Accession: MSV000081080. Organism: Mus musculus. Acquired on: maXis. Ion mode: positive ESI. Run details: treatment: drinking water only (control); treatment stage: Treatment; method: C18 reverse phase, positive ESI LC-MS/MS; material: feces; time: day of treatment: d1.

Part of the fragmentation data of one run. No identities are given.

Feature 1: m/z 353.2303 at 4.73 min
-----
82.0732 = 0.09
173.1355 = 0.09
180.0999 = 0.13
195.0353 = 0.09
199.1472 = 0.09
211.0627 = 0.08
213.1661 = 0.10
222.1846 = 0.08
351.1796 = 0.10
353.2276 = 1.00
-----

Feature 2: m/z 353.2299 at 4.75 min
-----
53.0121 = 0.14
133.0997 = 0.29
169.0672 = 0.15
247.1066 = 0.18
257.1038 = 0.19
264.9326 = 0.14
269.1015 = 0.19
294.2449 = 0.18
327.1531 = 0.15
353.2277 = 1.00
-----

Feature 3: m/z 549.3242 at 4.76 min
-----
145.1067 = 0.03
177.0564 = 0.05
419.2647 = 0.04
432.2403 = 0.03
477.3033 = 0.55
478.3053 = 0.19
479.3090 = 0.03
529.3458 = 0.03
547.3505 = 0.12
549.3236 = 1.00
-----

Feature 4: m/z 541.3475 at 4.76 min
-----
150.0882 = 0.49
251.1823 = 0.51
439.2914 = 1.00
457.3090 = 0.79
458.3080 = 0.72
469.3032 = 0.77
487.3125 = 0.85
488.3166 = 0.49
523.3391 = 0.64
541.3430 = 0.53
-----

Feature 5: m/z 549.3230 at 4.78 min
-----
177.0560 = 0.04
184.0732 = 0.04
371.2435 = 0.03
419.2560 = 0.03
477.3026 = 0.55
478.3068 = 0.15
479.3161 = 0.03
491.3158 = 0.04
547.3525 = 0.09
549.3240 = 1.00
-----

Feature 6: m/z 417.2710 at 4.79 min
-----
173.1340 = 0.07
185.1402 = 0.07
187.0747 = 0.07
211.1455 = 0.09
269.1038 = 0.10
284.2014 = 0.06
319.2051 = 0.06
369.1975 = 0.14
415.3271 = 0.08
417.2707 = 1.00
-----

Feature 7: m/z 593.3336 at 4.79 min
-----
299.1366 = 0.12
343.1646 = 0.50
344.1728 = 1.00
345.1786 = 0.25
466.2327 = 0.38
467.2336 = 0.18
468.2484 = 0.22
469.2523 = 0.20
470.2603 = 0.18
521.3296 = 0.23
-----

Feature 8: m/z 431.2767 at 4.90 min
-----
134.0226 = 0.13
136.1111 = 0.12
145.0998 = 0.15
157.1024 = 0.17
199.1494 = 0.12
215.1210 = 0.14
411.2191 = 0.13
413.3016 = 0.17
429.2617 = 0.15
431.2733 = 1.00
-----

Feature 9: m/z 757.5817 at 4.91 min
-----
344.2589 = 0.17
349.1974 = 0.11
361.2848 = 1.00
362.2871 = 0.25
365.3148 = 0.36
379.2943 = 0.95
380.2968 = 0.40
381.2243 = 0.09
401.2772 = 0.16
402.2771 = 0.07
-----

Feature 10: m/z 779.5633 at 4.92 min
-----
110.0711 = 0.07
129.1014 = 0.06
137.0580 = 0.06
177.0542 = 0.06
365.3215 = 0.13
380.3026 = 0.09
401.2775 = 1.00
402.2807 = 0.24
405.3072 = 0.49
406.3126 = 0.07
-----

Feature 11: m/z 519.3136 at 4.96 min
-----
197.1292 = 0.03
447.2926 = 0.69
448.2969 = 0.14
449.3034 = 0.05
519.3138 = 1.00
-----

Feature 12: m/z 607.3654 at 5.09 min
-----
150.0893 = 0.03
168.1003 = 0.03
181.1212 = 0.03
255.1588 = 0.03
289.1553 = 0.03
293.1899 = 0.04
480.2469 = 0.07
535.3433 = 0.35
536.3481 = 0.11
607.3658 = 1.00
-----

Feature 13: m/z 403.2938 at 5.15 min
-----
107.0841 = 0.26
119.0877 = 0.27
145.1012 = 0.43
147.1173 = 0.32
161.1351 = 0.27
323.1964 = 0.55
336.2848 = 0.36
341.2063 = 0.55
365.3148 = 0.39
403.2918 = 1.00
-----

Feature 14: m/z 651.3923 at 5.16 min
-----
177.0537 = 0.16
337.2341 = 0.09
469.2651 = 0.08
487.2719 = 0.12
488.2705 = 0.14
567.2351 = 0.14
579.3740 = 0.13
580.3752 = 0.13
585.2397 = 0.12
651.3898 = 1.00
-----

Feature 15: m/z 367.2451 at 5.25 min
-----
119.0880 = 0.12
131.0840 = 0.11
133.1008 = 0.10
147.1160 = 0.12
217.1977 = 0.10
265.0233 = 0.10
330.2773 = 0.19
365.2319 = 0.22
365.2629 = 0.23
367.2446 = 1.00
-----

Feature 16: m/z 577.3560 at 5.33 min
-----
289.1909 = 0.02
505.3347 = 0.41
506.3374 = 0.12
507.3414 = 0.03
577.3560 = 1.00
-----

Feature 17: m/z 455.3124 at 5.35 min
-----
147.1081 = 0.34
149.0986 = 0.23
159.1147 = 0.28
185.1301 = 0.25
317.1751 = 0.37
335.1857 = 0.67
337.2583 = 0.25
353.1995 = 0.27
419.3241 = 0.33
455.3154 = 1.00
-----

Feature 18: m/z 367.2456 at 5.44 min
-----
117.0701 = 0.07
137.0592 = 0.13
159.0725 = 0.06
233.1564 = 0.08
243.0827 = 0.10
249.0450 = 0.06
283.1631 = 0.06
334.3102 = 0.08
365.2322 = 0.10
367.2443 = 1.00
-----

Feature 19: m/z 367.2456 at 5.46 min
-----
133.1000 = 0.09
161.1353 = 0.13
171.1181 = 0.09
175.1463 = 0.14
308.2620 = 0.11
348.2877 = 0.14
365.2358 = 0.11
365.2653 = 0.09
365.3209 = 0.10
367.2474 = 1.00
-----

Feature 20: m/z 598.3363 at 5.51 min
-----
146.0592 = 0.10
162.0551 = 1.00
163.0579 = 0.10
180.1024 = 0.14
190.0502 = 0.44
191.0535 = 0.05
208.0605 = 0.55
209.0652 = 0.12
355.2604 = 0.08
457.2578 = 0.04
-----

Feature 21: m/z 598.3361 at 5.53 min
-----
146.0607 = 0.08
162.0551 = 1.00
163.0574 = 0.11
180.1019 = 0.21
190.0493 = 0.30
191.0522 = 0.06
208.0601 = 0.34
355.2628 = 0.11
363.1463 = 0.05
457.2560 = 0.08
-----

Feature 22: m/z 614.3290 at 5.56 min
-----
162.0541 = 1.00
163.0598 = 0.13
173.1309 = 0.05
206.0454 = 0.21
224.0529 = 0.10
224.1711 = 0.05
225.0545 = 0.05
273.1781 = 0.05
355.2623 = 0.31
356.2662 = 0.13
-----

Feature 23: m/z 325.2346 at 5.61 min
-----
129.0659 = 0.21
147.1167 = 0.18
153.1032 = 0.19
165.0204 = 0.18
174.0638 = 0.18
174.0943 = 0.21
219.9912 = 0.36
238.0041 = 0.22
280.0175 = 0.21
325.2331 = 1.00
-----

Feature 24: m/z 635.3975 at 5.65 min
-----
246.0368 = 0.02
337.2335 = 0.01
563.3763 = 0.27
564.3796 = 0.10
565.3809 = 0.02
635.3974 = 1.00
-----

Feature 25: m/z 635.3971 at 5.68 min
-----
246.0373 = 0.01
563.3757 = 0.22
564.3794 = 0.07
565.3815 = 0.01
635.3980 = 1.00
-----

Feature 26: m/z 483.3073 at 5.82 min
-----
116.0686 = 0.08
138.9648 = 0.08
209.1101 = 0.13
335.1895 = 0.09
353.2018 = 0.09
367.2189 = 0.09
422.2645 = 0.08
435.2456 = 0.08
481.2877 = 0.10
483.3063 = 1.00
-----

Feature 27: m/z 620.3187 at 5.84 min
-----
230.0426 = 1.00
231.0466 = 0.11
393.9718 = 0.06
413.2657 = 0.38
414.2671 = 0.07
455.9869 = 0.08
475.9939 = 0.11
477.9902 = 0.09
540.0051 = 0.19
620.3181 = 0.63
-----

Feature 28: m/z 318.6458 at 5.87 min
-----
105.0675 = 0.30
145.1027 = 0.29
199.1482 = 0.37
202.0178 = 0.63
203.9951 = 0.38
206.0100 = 0.29
236.0243 = 0.33
246.0086 = 0.45
264.0184 = 1.00
282.0292 = 0.97
-----

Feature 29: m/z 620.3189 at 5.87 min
-----
230.0426 = 1.00
231.0456 = 0.16
413.2663 = 0.22
414.2693 = 0.09
455.9841 = 0.08
477.9883 = 0.08
540.0054 = 0.25
541.0044 = 0.05
558.0167 = 0.07
620.3185 = 0.52
-----

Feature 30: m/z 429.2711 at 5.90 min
-----
105.0673 = 0.09
109.1019 = 0.14
145.1015 = 0.09
197.1300 = 0.10
335.1935 = 0.10
385.2468 = 0.12
386.2435 = 0.14
411.2586 = 0.11
412.3330 = 0.11
429.2708 = 1.00
-----

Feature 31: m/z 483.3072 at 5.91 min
-----
149.0950 = 0.11
171.1142 = 0.10
228.0499 = 0.12
253.1346 = 0.11
256.0399 = 0.10
264.0154 = 0.13
282.0278 = 0.14
335.1896 = 0.19
445.2924 = 0.15
483.3108 = 1.00
-----

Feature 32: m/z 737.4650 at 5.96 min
-----
218.1169 = 0.06
333.1791 = 0.05
360.2532 = 0.05
379.1772 = 0.04
429.2654 = 0.04
437.1943 = 0.04
438.2022 = 0.05
665.4459 = 0.10
667.4637 = 0.05
737.4646 = 1.00
-----

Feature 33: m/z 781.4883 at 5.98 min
-----
149.0955 = 0.10
151.0782 = 0.06
245.0919 = 0.05
335.2263 = 0.08
437.1912 = 0.07
602.5185 = 0.07
653.1646 = 0.05
709.4727 = 0.11
710.4704 = 0.07
781.4881 = 1.00
-----

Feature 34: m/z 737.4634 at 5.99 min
-----
121.1006 = 0.07
184.0706 = 0.07
287.1127 = 0.05
397.1963 = 0.06
521.8817 = 0.06
641.3552 = 0.05
665.4501 = 0.07
667.4399 = 0.06
692.0498 = 0.05
737.4632 = 1.00
-----

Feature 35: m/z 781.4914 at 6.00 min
-----
355.2690 = 0.08
357.2768 = 0.06
360.2428 = 0.06
419.1849 = 0.05
438.2682 = 0.06
442.2164 = 0.06
457.3473 = 0.05
472.3135 = 0.06
675.3181 = 0.05
781.4894 = 1.00
-----

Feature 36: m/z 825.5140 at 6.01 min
-----
335.2258 = 0.14
431.2543 = 0.18
437.1880 = 0.24
438.2678 = 0.17
449.2534 = 0.37
483.3002 = 0.19
627.3965 = 0.14
627.8856 = 0.15
823.5363 = 0.73
825.5168 = 1.00
-----

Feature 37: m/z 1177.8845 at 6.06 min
-----
339.2684 = 0.05
357.2798 = 1.00
358.2822 = 0.20
375.2894 = 0.12
785.5916 = 0.07
-----

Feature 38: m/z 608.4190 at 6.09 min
-----
181.1234 = 0.11
357.2780 = 1.00
358.2807 = 0.18
429.2302 = 0.19
431.2453 = 0.31
432.2462 = 0.10
447.2417 = 0.28
449.2557 = 0.36
450.2646 = 0.23
467.2661 = 0.16
-----

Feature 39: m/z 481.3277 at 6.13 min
-----
149.0971 = 0.04
306.2773 = 0.37
307.2809 = 0.17
308.2845 = 0.05
313.2176 = 0.05
397.2651 = 0.06
435.2417 = 0.05
437.2616 = 0.27
438.2678 = 0.10
481.3294 = 1.00
-----

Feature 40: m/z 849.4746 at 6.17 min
-----
116.0693 = 0.18
271.1441 = 0.20
287.1740 = 0.77
315.1705 = 0.67
384.2284 = 0.24
412.2245 = 0.24
480.2487 = 1.00
481.2537 = 0.27
482.2532 = 0.17
621.3276 = 0.20
-----

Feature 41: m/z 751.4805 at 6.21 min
-----
120.0797 = 0.01
137.0613 = 0.02
243.1485 = 0.01
357.2777 = 0.02
480.2539 = 0.02
559.3337 = 0.01
620.2936 = 0.02
679.4607 = 0.09
680.4617 = 0.05
751.4809 = 1.00
-----

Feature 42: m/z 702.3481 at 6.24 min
-----
281.0982 = 0.06
293.1294 = 0.04
335.1308 = 0.08
357.2787 = 0.04
464.1721 = 0.05
498.1612 = 0.06
620.2859 = 0.06
672.3395 = 0.04
684.3384 = 0.04
702.3496 = 1.00
-----

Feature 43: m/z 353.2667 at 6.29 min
-----
105.0709 = 0.21
107.0878 = 0.15
121.0993 = 0.18
124.0965 = 0.15
133.1106 = 0.21
161.1290 = 0.25
203.1499 = 0.18
230.1426 = 0.15
351.2528 = 0.21
353.2650 = 1.00
-----

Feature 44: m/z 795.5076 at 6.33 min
-----
263.2335 = 0.04
308.1609 = 0.04
371.2946 = 0.05
397.1948 = 0.07
433.0883 = 0.04
459.0328 = 0.04
511.1612 = 0.04
537.3129 = 0.04
620.3162 = 0.05
795.5058 = 1.00
-----

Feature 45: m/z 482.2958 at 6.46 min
-----
131.0680 = 0.24
230.1195 = 0.28
308.2926 = 0.75
309.2990 = 0.28
333.1740 = 0.21
446.2889 = 0.81
446.7875 = 0.41
447.2813 = 0.21
479.2787 = 0.23
482.2928 = 1.00
-----

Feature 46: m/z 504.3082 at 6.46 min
-----
103.0718 = 0.18
119.0899 = 0.14
143.0843 = 0.22
240.1440 = 0.15
319.7419 = 0.14
330.8927 = 0.14
443.2614 = 0.19
468.3010 = 0.77
468.8004 = 0.36
504.3088 = 1.00
-----

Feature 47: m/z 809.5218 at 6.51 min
-----
158.9634 = 0.01
166.1076 = 0.01
205.1137 = 0.01
385.2152 = 0.01
483.3049 = 0.01
668.2847 = 0.01
737.4979 = 0.05
738.5015 = 0.03
739.4980 = 0.01
809.5223 = 1.00
-----

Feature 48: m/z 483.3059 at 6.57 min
-----
119.0841 = 0.19
183.0795 = 0.14
309.1698 = 0.18
335.1878 = 0.19
353.1902 = 0.18
397.2697 = 0.25
430.8198 = 0.14
464.2812 = 0.20
481.3262 = 1.00
483.3033 = 0.58
-----

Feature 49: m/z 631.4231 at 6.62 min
-----
179.1413 = 0.05
208.0552 = 0.06
230.0420 = 0.20
317.1789 = 0.40
318.1819 = 0.11
335.1895 = 1.00
336.1945 = 0.24
353.1981 = 0.62
354.2034 = 0.12
427.2835 = 0.12
-----

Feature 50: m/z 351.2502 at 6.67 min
-----
157.0217 = 0.23
168.0969 = 0.22
177.1040 = 0.23
184.1129 = 0.44
293.1808 = 0.37
311.1901 = 0.32
332.2248 = 0.32
335.1931 = 0.46
349.2347 = 0.24
351.2523 = 1.00
-----

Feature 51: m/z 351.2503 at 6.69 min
-----
178.1066 = 0.17
240.0669 = 0.15
282.1110 = 0.16
311.2190 = 0.15
325.2281 = 0.16
329.1920 = 0.23
335.1823 = 0.19
337.2111 = 0.19
349.2349 = 0.44
351.2511 = 1.00
-----

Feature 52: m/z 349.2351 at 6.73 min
-----
91.0519 = 0.38
95.0869 = 0.30
120.9760 = 0.29
203.1285 = 0.26
270.9133 = 0.26
311.2201 = 0.42
335.1885 = 0.31
335.2216 = 0.26
336.1860 = 0.25
349.2370 = 1.00
-----

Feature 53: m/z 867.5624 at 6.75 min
-----
220.1741 = 0.02
296.2660 = 0.02
339.1851 = 0.03
465.3107 = 0.02
610.3546 = 0.02
795.5460 = 0.06
795.6066 = 0.02
796.5420 = 0.05
864.4895 = 0.02
867.5652 = 1.00
-----

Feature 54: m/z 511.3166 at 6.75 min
-----
133.1026 = 0.09
245.0547 = 0.08
279.2249 = 0.09
317.2106 = 0.08
355.2119 = 0.09
475.3065 = 0.23
475.8073 = 0.23
477.3253 = 0.09
482.8355 = 0.10
511.3135 = 1.00
-----

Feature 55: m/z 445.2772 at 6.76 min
-----
149.0989 = 0.17
152.0548 = 0.16
161.1364 = 0.16
174.0875 = 0.16
175.1082 = 0.15
279.2017 = 0.14
409.2642 = 0.36
409.7642 = 0.26
443.3352 = 0.18
445.2784 = 1.00
-----

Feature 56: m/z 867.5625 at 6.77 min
-----
117.0958 = 0.02
356.2768 = 0.01
425.2549 = 0.01
465.2975 = 0.03
529.7588 = 0.01
774.5093 = 0.01
795.5377 = 0.04
796.5417 = 0.02
797.5435 = 0.02
867.5638 = 1.00
-----

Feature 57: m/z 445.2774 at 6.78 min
-----
133.0994 = 0.24
151.0782 = 0.13
153.0663 = 0.26
161.1377 = 0.14
165.1252 = 0.14
254.1434 = 0.13
340.3199 = 0.20
409.2676 = 0.12
409.7701 = 0.29
445.2753 = 1.00
-----

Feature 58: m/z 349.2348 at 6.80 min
-----
91.0575 = 0.10
147.0757 = 0.09
177.1021 = 0.15
185.0817 = 0.10
195.0365 = 0.10
225.0799 = 0.16
227.1095 = 0.10
255.0864 = 0.12
335.1913 = 0.14
349.2350 = 1.00
-----

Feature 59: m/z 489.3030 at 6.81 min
-----
97.0998 = 0.15
185.0914 = 0.14
319.1949 = 0.16
337.2009 = 0.35
338.2133 = 0.28
351.1817 = 0.37
355.2170 = 0.18
369.1931 = 0.23
419.1819 = 0.18
489.3015 = 1.00
-----

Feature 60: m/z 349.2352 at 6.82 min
-----
97.0646 = 0.09
181.0541 = 0.13
199.0128 = 0.10
207.1086 = 0.10
248.2108 = 0.09
261.1037 = 0.09
271.1323 = 0.11
275.0812 = 0.13
332.2280 = 0.15
349.2342 = 1.00
-----
